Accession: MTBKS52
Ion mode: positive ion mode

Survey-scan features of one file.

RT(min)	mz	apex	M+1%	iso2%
8.41	201.010	8.1e0	-	-
8.41	130.006	9.1e0	-	-
8.41	110.516	6.1e0	-	-
8.41	125.972	3.0e0	-	-
8.42	165.992	7.1e0	-	-
8.43	115.965	2.0e1	-	-
8.43	171.994	1.6e1	-	-
8.43	102.130	4.5e0	-	-
8.45	111.985	3.0e1	-	-
8.45	100.013	7.1e0	-	-
8.45	109.521	6.1e0	-	-
8.46	124.957	4.1e0	-	-
8.47	129.953	5.1e0	-	-
8.47	101.069	4.1e0	-	-
8.48	154.993	1.5e1	-	-
8.48	295.241	5.1e0	-	-
8.49	112.957	1.6e1	-	-
8.49	142.965	8.1e0	-	-
8.49	114.967	6.1e0	-	-
8.51	223.995	6.1e0	-	-
8.51	125.968	5.1e0	-	-
8.53	101.069	4.1e0	-	-
8.54	115.967	2.1e1	-	-
8.54	138.974	5.1e0	-	-
8.55	112.518	1.0e1	-	-
8.56	169.982	1.9e1	-	-
8.57	182.984	1.8e1	-	-
8.57	171.996	1.4e1	-	-
8.57	129.952	5.1e0	-	-
8.57	139.028	3.0e0	-	-
8.57	158.006	1.7e1	-	-
8.58	111.524	1.7e1	-	-
8.58	100.011	7.4e0	-	-
8.58	147.975	7.1e0	-	-
8.58	102.014	6.1e0	-	-
8.58	163.986	3.0e0	-	-
8.60	114.974	1.2e1	-	-
8.60	131.980	6.1e0	-	-
8.60	113.060	4.1e0	-	-
8.60	151.960	4.1e0	-	-
8.61	117.936	8.1e0	-	-
8.62	115.972	1.2e1	-	-
8.62	126.962	6.3e0	-	-
8.63	102.017	6.2e0	-	-
8.65	102.096	6.1e0	-	-
8.66	169.978	1.8e1	-	-
8.66	113.020	7.1e0	-	-
8.67	131.969	3.0e0	-	-
8.69	130.007	7.9e0	-	-
8.70	184.980	1.4e1	-	-
8.72	156.970	1.1e1	-	-
8.72	613.621	3.0e0	-	-
8.73	147.967	4.1e0	-	-
8.73	126.978	3.7e0	-	-
8.73	497.323	2.0e0	-	-
8.74	154.996	2.2e1	-	-
8.75	102.097	3.0e0	-	-
8.76	303.888	8.1e0	-	-
8.76	176.969	6.8e0	-	-
8.76	147.934	3.0e0	-	-
8.77	169.980	2.0e1	-	-
8.78	159.964	1.7e1	-	-
8.78	112.519	8.1e0	-	-
8.79	111.520	1.2e1	-	-
8.80	126.952	6.1e0	-	-
8.80	117.969	6.1e0	-	-
8.80	110.523	4.1e0	-	-
8.80	154.965	4.1e0	-	-
8.81	101.009	5.0e0	-	-
8.82	158.007	1.7e1	-	-
8.82	145.964	7.0e0	-	-
8.83	110.020	2.8e1	-	-
8.83	276.201	5.3e0	-	-
8.84	140.999	1.0e1	-	-
8.84	100.011	6.1e0	-	-
8.84	129.060	3.0e0	-	-
8.85	137.994	4.1e0	-	-
8.86	144.983	7.1e0	-	-
8.87	169.986	1.3e1	-	-
8.87	171.145	5.1e0	-	-
8.87	101.053	4.1e0	-	-
8.88	100.510	2.4e1	-	-
8.89	159.963	1.2e1	-	-
8.89	101.963	3.0e0	-	-
8.90	187.975	5.7e0	-	-
8.90	149.026	4.5e0	-	-
8.90	130.011	6.1e0	-	-
8.91	171.992	9.0e0	-	-
8.92	171.997	1.3e1	-	-
8.93	154.994	1.6e1	-	-
8.93	140.994	9.1e0	-	-
8.93	110.522	9.1e0	-	-
8.93	155.979	5.1e0	-	-
8.94	140.959	6.2e0	-	-
8.95	101.508	4.1e0	-	-
8.97	236.937	5.1e0	-	-
8.98	154.991	2.1e1	-	-
8.98	112.961	1.3e1	-	-
8.98	113.017	1.2e1	-	-
8.99	182.986	1.7e1	-	-
8.99	143.965	1.1e1	-	-
9.00	115.968	1.8e1	-	-
9.00	275.897	5.1e0	-	-
9.01	121.069	2.6e1	-	-
9.01	130.006	8.1e0	-	-
9.01	102.093	6.1e0	-	-
9.01	144.987	5.1e0	-	-
9.01	105.071	3.8e1	-	-
9.01	466.238	1.7e1	-	-
9.02	112.520	1.1e1	-	-
9.02	187.963	8.1e0	-	-
9.02	143.039	4.1e0	-	-
9.02	221.045	4.1e0	-	-
9.04	121.065	2.0e1	-	-
9.04	143.960	1.5e1	-	-
9.04	111.524	1.2e1	-	-
9.05	386.205	4.1e0	-	-
9.06	409.164	3.2e1	-	-
9.06	147.069	4.1e0	-	-
9.06	106.075	3.0e0	-	-
9.07	419.238	2.3e1	-	-
9.08	154.994	2.2e1	-	-
9.08	169.977	1.7e1	-	-
9.10	130.013	1.2e1	-	-
9.10	100.014	9.0e0	-	-
9.10	148.471	2.0e0	-	-
9.11	100.510	1.9e1	-	-
9.11	139.989	1.7e1	-	-
9.11	111.980	1.6e1	-	-
9.11	143.963	1.3e1	-	-
9.12	115.967	1.7e1	-	-
9.12	171.999	1.4e1	-	-
9.12	208.950	6.1e0	-	-
9.12	184.990	1.3e1	-	-
9.12	117.956	9.3e0	-	-
9.13	474.266	2.2e1	-	-
9.13	466.221	1.4e1	-	-
9.13	303.894	1.0e1	-	-
9.13	119.044	3.0e0	-	-
9.14	143.041	4.2e0	-	-
9.14	149.018	4.1e0	-	-
9.15	158.004	1.6e1	-	-
9.16	112.521	9.1e0	-	-
9.16	149.026	7.1e0	-	-
9.16	102.012	5.1e0	-	-
9.17	177.041	3.0e0	-	-
9.18	169.980	1.3e1	-	-
9.19	102.035	5.1e0	-	-
9.20	169.985	1.8e1	-	-
9.20	101.076	6.0e0	-	-
9.20	127.967	5.1e0	-	-
9.20	117.934	5.1e0	-	-
9.21	130.009	8.1e0	-	-
9.21	126.967	7.1e0	-	-
9.21	100.955	3.0e0	-	-
9.22	158.006	2.0e1	-	-
9.22	121.063	1.5e1	-	-
9.22	156.964	1.0e1	-	-
9.22	143.041	3.0e0	-	-
9.23	101.508	6.1e0	-	-
9.23	112.961	1.2e1	-	-
9.24	143.041	3.0e0	-	-
9.26	388.190	3.6e1	-	-
9.26	110.020	3.0e1	-	-
9.26	404.207	1.3e1	-	-
9.27	111.983	2.0e1	-	-
9.27	184.984	1.7e1	-	-
9.28	117.938	5.1e0	-	-
9.28	101.075	5.1e0	-	-
9.28	109.527	2.0e0	-	-
9.28	142.969	6.6e0	-	-
9.28	147.974	5.1e0	-	-
9.29	125.980	3.0e0	-	-
9.30	115.969	1.5e1	-	-
9.31	101.516	4.1e0	-	-
9.32	142.990	5.1e0	-	-
9.32	149.026	4.1e0	-	-
9.34	117.966	1.3e1	-	-
9.34	155.982	3.0e0	-	-
9.35	111.519	1.8e1	-	-
9.35	171.995	1.3e1	-	-
9.35	101.070	6.1e0	-	-
9.35	453.810	2.0e0	-	-
9.36	100.510	2.6e1	-	-
9.36	127.973	5.1e0	-	-
9.37	241.886	2.1e1	-	-
9.37	111.522	1.5e1	-	-
9.37	102.011	6.1e0	-	-
9.37	101.511	5.1e0	-	-
9.38	112.524	1.1e1	-	-
9.39	169.981	1.4e1	-	-
9.39	155.982	3.0e0	-	-
9.39	112.971	9.1e0	-	-
9.39	102.032	5.1e0	-	-
9.39	239.877	2.0e0	-	-
9.41	100.018	8.1e0	-	-
9.42	185.994	3.0e0	-	-
9.42	102.125	3.0e0	-	-
9.42	109.521	3.0e0	-	-
9.43	154.994	1.5e1	-	-
